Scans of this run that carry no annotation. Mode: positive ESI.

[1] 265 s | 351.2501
strong (>30%): 349.197 301.167 275.101 231.092 195.101 181.050 173.120 139.073 105.035 95.083

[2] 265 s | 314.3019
strong (>30%): 149.059
medium (5-30%): 295.225 277.213 188.108 186.041 150.064 141.091 140.114 106.036 105.033

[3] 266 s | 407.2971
strong (>30%): 387.238 373.275 309.187 227.129 189.110 171.102 157.123 139.050 109.101 103.892

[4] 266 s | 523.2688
strong (>30%): 521.340 521.291 521.270 509.287 305.176 263.160 261.113 261.089 233.182 105.034

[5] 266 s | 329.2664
strong (>30%): 293.210 149.059
medium (5-30%): 311.221 275.202 173.117 157.123 155.108 139.111 109.101 105.034

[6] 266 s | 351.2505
strong (>30%): 349.197 287.169 205.088
medium (5-30%): 331.197 291.189 258.095 169.038 155.049 151.101 131.092

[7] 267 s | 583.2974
strong (>30%): 581.364 581.291 465.196 463.177 366.135 365.138 343.142 199.127 177.112 143.088

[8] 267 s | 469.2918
strong (>30%): 467.221 261.110
medium (5-30%): 358.673 290.159 276.121 275.128 233.076 189.105 135.081 105.073

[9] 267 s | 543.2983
strong (>30%): 541.296 541.258 509.312 498.497 449.287 335.218 321.203 302.269 245.141 102.970

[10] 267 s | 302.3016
strong (>30%): 266.247
medium (5-30%): 267.250 265.232 264.238 249.226 246.215 236.238 225.147 183.170 137.060

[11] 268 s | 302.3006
strong (>30%): 266.248
medium (5-30%): 284.257 267.250 246.220 236.238 183.173 137.064 123.080 109.102 105.036

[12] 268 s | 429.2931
strong (>30%): 413.251 411.237 395.287 395.246 378.271 359.255 271.152 255.152 125.092 111.078

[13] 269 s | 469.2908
strong (>30%): 467.264 467.222 262.112 261.109 119.083
medium (5-30%): 451.232 255.092 247.077 233.075 129.072

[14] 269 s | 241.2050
strong (>30%): 163.075 105.034
medium (5-30%): 239.088 165.082 164.078 141.090 125.096 124.124 106.036 95.046

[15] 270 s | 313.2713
strong (>30%): 276.203 149.060
medium (5-30%): 293.210 275.201 177.130 163.076 150.062 106.039 105.069 105.034

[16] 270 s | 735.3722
strong (>30%): 466.286 441.457 421.221 351.207 348.229 275.161 177.085 163.111 107.049 105.069

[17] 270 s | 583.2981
strong (>30%): 581.354 581.216 551.323 455.924 365.140 347.181 337.101 267.120 201.130 143.085

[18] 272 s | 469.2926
strong (>30%): 467.225 453.241 451.251 262.116 261.108 233.081 225.115 217.113 125.096
medium (5-30%): 345.703

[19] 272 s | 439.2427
strong (>30%): 437.276 437.224 419.267 304.180 301.139 283.125 262.143 261.087 246.090 133.106

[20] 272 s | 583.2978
strong (>30%): 581.347 562.303 547.280 395.202 365.132 347.186 337.102 245.143 245.043 109.066

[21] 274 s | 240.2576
strong (>30%): 163.076 105.033
medium (5-30%): 223.168 185.069 183.174 165.093 164.078 141.088 133.149 106.037

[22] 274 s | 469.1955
strong (>30%): 467.267 261.111 99.044
medium (5-30%): 454.255 433.289 333.157 265.096 233.086 223.134 145.098

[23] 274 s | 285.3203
strong (>30%): 283.153 270.285 240.232 121.098 105.034
medium (5-30%): 193.085 164.149 153.091 152.083 135.114

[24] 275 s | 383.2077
strong (>30%): 381.217 381.183 367.216 347.224 324.147 323.145 223.087 193.082 121.101
medium (5-30%): 147.114

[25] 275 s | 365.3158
strong (>30%): 329.195 291.203 288.134 265.148 262.206 251.160 243.102 230.207 149.057 109.062

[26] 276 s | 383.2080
strong (>30%): 381.182 324.148 323.145 263.125 261.151 180.136 167.104 157.083 121.098 119.083

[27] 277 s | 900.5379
strong (>30%): 155.071
medium (5-30%): 866.403 865.406 649.303 473.190 434.205 433.198 227.143 217.107 173.081

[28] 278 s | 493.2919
strong (>30%): 491.294 491.260 473.269 335.218 305.132 283.148 261.107 249.113 227.133 167.073

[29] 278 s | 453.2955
strong (>30%): 451.269 451.233 261.105 227.128 209.118 163.109 143.084 133.099
medium (5-30%): 399.233 272.148

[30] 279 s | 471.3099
strong (>30%): 453.249 261.108 245.137 227.127
medium (5-30%): 469.280 469.210 233.080 226.123 209.118 95.084

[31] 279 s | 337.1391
strong (>30%): 335.219 335.183
medium (5-30%): 319.139 312.057 250.152 247.221 242.117 225.110 211.092 135.118

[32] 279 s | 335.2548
strong (>30%): 333.171 317.193 302.186 280.244 234.246 150.063 149.059
medium (5-30%): 284.131 241.147 105.067

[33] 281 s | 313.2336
strong (>30%): 149.059
medium (5-30%): 280.264 279.195 277.214 189.112 172.107 171.101 153.091 125.095 105.033

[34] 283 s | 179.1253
strong (>30%): 161.098 123.044
medium (5-30%): 165.047 155.126 137.060 134.910 133.102 118.080 115.005 105.035

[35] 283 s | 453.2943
strong (>30%): 451.261 436.338 435.259 401.310 279.208 276.130 222.167 181.058 125.096 111.082

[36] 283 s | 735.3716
strong (>30%): 733.415 625.330 585.094 420.213 304.170 281.266 243.142 220.100 184.072 125.059

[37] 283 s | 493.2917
strong (>30%): 491.318 491.259 360.199 344.156 293.211 289.221 203.184 193.083 173.141 169.099

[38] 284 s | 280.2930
strong (>30%): 265.144 262.252 250.259 248.234 178.998 165.126 153.097 125.090 121.100 107.083

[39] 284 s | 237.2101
strong (>30%): 163.075 105.034
medium (5-30%): 213.037 201.078 164.080 139.043 135.111 127.110 118.039 110.979

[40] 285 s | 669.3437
strong (>30%): 669.346 609.258 207.117 169.098 157.101 143.083 141.068 131.087 129.069 115.054

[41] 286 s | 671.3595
strong (>30%): 669.271
medium (5-30%): 669.354 668.336 667.331 651.306 341.204 213.130 169.099 165.067 91.053

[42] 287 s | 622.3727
strong (>30%): 606.286 605.283 155.069 111.042
medium (5-30%): 417.259 401.218 383.088 344.137 217.108 165.090

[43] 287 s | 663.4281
strong (>30%): 649.307 155.070
medium (5-30%): 650.309 217.107 173.081 127.074 111.044
weak (<5%): 651.314 261.135 156.073

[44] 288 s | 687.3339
strong (>30%): 685.346 652.341 488.493 423.258 376.083 344.132 324.798 251.078 107.086 95.085

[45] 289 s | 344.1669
strong (>30%): 251.081 163.074
medium (5-30%): 291.203 291.073 273.063 255.056 181.062 155.071 145.018 105.035

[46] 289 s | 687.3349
strong (>30%): 685.352 684.319 528.566 498.493 468.276 425.261 316.138 211.134 199.107 107.050

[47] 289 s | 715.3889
strong (>30%): 713.376 712.361 695.353 666.412 419.224 289.184 283.083 245.132 227.126 157.101

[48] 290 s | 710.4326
strong (>30%): 694.329 693.331 217.111 155.072
medium (5-30%): 365.136 245.068 237.122 173.083 156.074 137.062

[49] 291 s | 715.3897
strong (>30%): 712.276 711.368 420.236 405.183 388.227 288.289 229.145 227.127 201.129 163.114

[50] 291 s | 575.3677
strong (>30%): 387.203 369.186 338.109 337.103 261.108 227.128
medium (5-30%): 558.303 557.297 415.231 213.112

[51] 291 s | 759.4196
strong (>30%): 757.325 755.310 649.387 569.805 567.728 538.573 288.290 193.124 136.130 119.083

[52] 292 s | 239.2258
strong (>30%): 163.075 105.034
medium (5-30%): 221.189 211.206 164.074 133.101 109.099 107.086 105.069 95.087

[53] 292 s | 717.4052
strong (>30%): 715.444 715.341 393.218 353.204 274.189 235.149 190.104 161.097 157.106 125.095

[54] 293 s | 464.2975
strong (>30%): 387.199 147.116
medium (5-30%): 388.201 327.177 208.139 207.139 145.103 137.096 119.084 105.069

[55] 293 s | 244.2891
strong (>30%): 242.174 226.250 212.170 209.151 195.137 158.958 153.094 109.101 99.044 93.913

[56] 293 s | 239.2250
strong (>30%): 163.075 105.033
medium (5-30%): 237.143 222.193 212.205 211.203 164.079 123.042 117.090 106.038

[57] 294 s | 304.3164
strong (>30%): 291.122 287.273 286.273 268.261 243.158 239.107 238.029 141.105 105.066 97.067

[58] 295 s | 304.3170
strong (>30%): 287.199 286.269 284.202 281.086 251.204 247.132 221.193 189.093 154.100 109.099

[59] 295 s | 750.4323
strong (>30%): 673.311 614.289 613.280 553.257 493.244 373.198 313.175 155.085 143.087 117.071

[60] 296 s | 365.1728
strong (>30%): 348.256
medium (5-30%): 363.218 349.251 345.242 275.199 247.089 245.196 236.082 189.088 95.087

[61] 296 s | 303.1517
strong (>30%): 301.167 301.110 287.203 253.858 223.167 186.098 159.028 153.131 111.043 105.028

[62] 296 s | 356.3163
strong (>30%): 297.205
medium (5-30%): 323.226 298.210 234.103 213.184 195.170 165.090 163.075 133.109 105.033

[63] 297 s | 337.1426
strong (>30%): 335.214 335.181 330.686 318.082 279.158 262.157 211.094 163.075 153.057 99.044

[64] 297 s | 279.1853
strong (>30%): 277.177 256.093 238.904 195.173 172.057 163.080 159.114 154.053 135.074 121.103

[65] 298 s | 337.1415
strong (>30%): 335.219 335.178 277.213 245.066 157.092
medium (5-30%): 298.221 218.099 200.099 193.123 171.105

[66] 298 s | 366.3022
strong (>30%): 349.252 348.252 243.099 237.036
medium (5-30%): 254.137 251.122 225.110 202.075 173.045 139.076

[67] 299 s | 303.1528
strong (>30%): 265.161 247.171 232.079 220.103 182.073 163.076 149.058 143.068 125.105 105.036

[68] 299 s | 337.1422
strong (>30%): 335.215
medium (5-30%): 301.675 292.269 247.093 228.068 226.126 111.081 109.068 105.033 99.044

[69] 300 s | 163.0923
strong (>30%): 105.033
medium (5-30%): 156.051 131.051 107.038
weak (<5%): 106.034

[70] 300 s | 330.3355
strong (>30%): 295.279 294.279 149.059
medium (5-30%): 312.287 264.271 179.105 171.103 155.107 150.059 105.031

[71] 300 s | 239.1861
strong (>30%): 163.074 105.034
medium (5-30%): 229.090 223.135 217.091 164.080 153.050 139.116 129.072 85.024

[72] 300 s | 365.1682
strong (>30%): 348.252
medium (5-30%): 363.205 363.174 349.246 329.213 275.078 243.103 210.114 185.066 143.095

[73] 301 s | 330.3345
strong (>30%): 294.279 149.060 105.034
medium (5-30%): 312.285 295.281 277.223 264.269 171.101 150.061 91.053

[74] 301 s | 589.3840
strong (>30%): 571.311 553.301 415.229 401.219 383.205 227.128 213.112
medium (5-30%): 572.316 554.306 402.221

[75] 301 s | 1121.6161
strong (>30%): 1118.522 1117.552 970.306 829.900 817.347 689.297 613.371 611.295 240.033 117.069

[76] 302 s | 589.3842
strong (>30%): 571.314 553.302 415.232 401.218 397.223 383.206 245.137 227.127
medium (5-30%): 572.313 535.288

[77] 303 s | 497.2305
strong (>30%): 261.109
medium (5-30%): 495.284 481.304 479.292 463.297 323.128 262.114 207.135 167.107 149.064

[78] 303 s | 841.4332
strong (>30%): 839.328 541.236 499.360 279.171 221.134 195.113 171.110 143.084 119.085 117.072

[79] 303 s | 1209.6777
strong (>30%): 884.433 477.177 433.200 431.158 400.178 282.161 258.165 181.050 155.069 123.074

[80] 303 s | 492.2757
strong (>30%): 341.102 193.084 149.059 117.090
medium (5-30%): 441.311 342.111 265.108 211.092 194.092 105.032

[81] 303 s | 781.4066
strong (>30%): 781.403 710.878 628.313 572.509 569.348 271.164 203.116 198.053 141.067 128.063

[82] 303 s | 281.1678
strong (>30%): 163.075 105.033
medium (5-30%): 279.231 279.194 265.186 230.123 164.076 106.036 101.059 93.071

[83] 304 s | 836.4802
strong (>30%): 759.347 700.321 699.323 640.307 639.307 481.212 459.237 286.274 279.174 206.106

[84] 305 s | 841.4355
strong (>30%): 601.260 541.240 481.215 421.200 279.173 222.138 195.116 141.073 117.069 105.070

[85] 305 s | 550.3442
strong (>30%): 473.237 233.154 173.131
medium (5-30%): 474.240 413.217 293.188 131.084 119.082 117.070 107.084

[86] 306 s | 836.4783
strong (>30%): 760.345 759.352 700.325 699.319 640.290 639.290 481.215 221.131 161.097
medium (5-30%): 579.282

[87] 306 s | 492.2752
strong (>30%): 237.074 163.076 149.024 105.033
medium (5-30%): 369.135 295.118 265.109 164.080 150.026 109.101

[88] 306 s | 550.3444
strong (>30%): 473.240 233.153 173.132
medium (5-30%): 548.359 474.237 337.105 293.177 234.157 145.103 131.086

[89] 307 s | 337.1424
strong (>30%): 335.221 335.170
medium (5-30%): 335.069 275.128 250.121 241.184 183.156 119.085 105.069 99.082

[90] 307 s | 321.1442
strong (>30%): 319.183 300.998 219.131 204.107 200.079 199.075 149.057 135.116 105.026
medium (5-30%): 91.057

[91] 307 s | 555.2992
strong (>30%): 553.309 519.346 518.322 337.104 321.114 261.110 227.140 173.132 147.119 109.068

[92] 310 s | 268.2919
strong (>30%): 245.093 236.084 227.082 211.205 178.056 148.078 135.078 107.084
medium (5-30%): 249.148 168.054

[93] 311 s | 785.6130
strong (>30%): 371.326 269.267 268.263
medium (5-30%): 783.353 501.249 439.984 415.201 372.332 267.162 161.095

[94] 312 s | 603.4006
strong (>30%): 585.328 567.318 415.232 397.222 365.135 227.128
medium (5-30%): 568.320 416.239 261.108 125.095

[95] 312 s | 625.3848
strong (>30%): 623.343 623.277 587.337 544.770 424.720 335.214 227.125 160.098 133.069 119.087

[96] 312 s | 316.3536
strong (>30%): 149.060
medium (5-30%): 314.318 307.145 296.230 279.227 278.219 150.064 123.115 105.032 99.083

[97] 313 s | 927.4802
strong (>30%): 924.020 923.016 687.302 567.251 365.219 305.189 247.145 143.086 131.084 117.070

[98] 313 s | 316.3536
strong (>30%): 149.059 105.033
medium (5-30%): 281.221 279.236 279.139 277.130 243.208 155.143 150.062 121.101

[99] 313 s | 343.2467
strong (>30%): 163.076
medium (5-30%): 307.191 262.120 209.118 189.109 171.099 165.089 164.077 155.107 105.033

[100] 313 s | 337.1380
strong (>30%): 335.218
medium (5-30%): 319.260 319.217 277.223 259.181 259.026 227.123 208.108 199.149
weak (<5%): 268.132

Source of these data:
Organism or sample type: Homo sapiens
MS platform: maXis
Study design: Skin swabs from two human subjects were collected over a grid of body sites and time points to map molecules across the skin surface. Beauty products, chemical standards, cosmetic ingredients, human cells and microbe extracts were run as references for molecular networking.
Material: skin swab
Study: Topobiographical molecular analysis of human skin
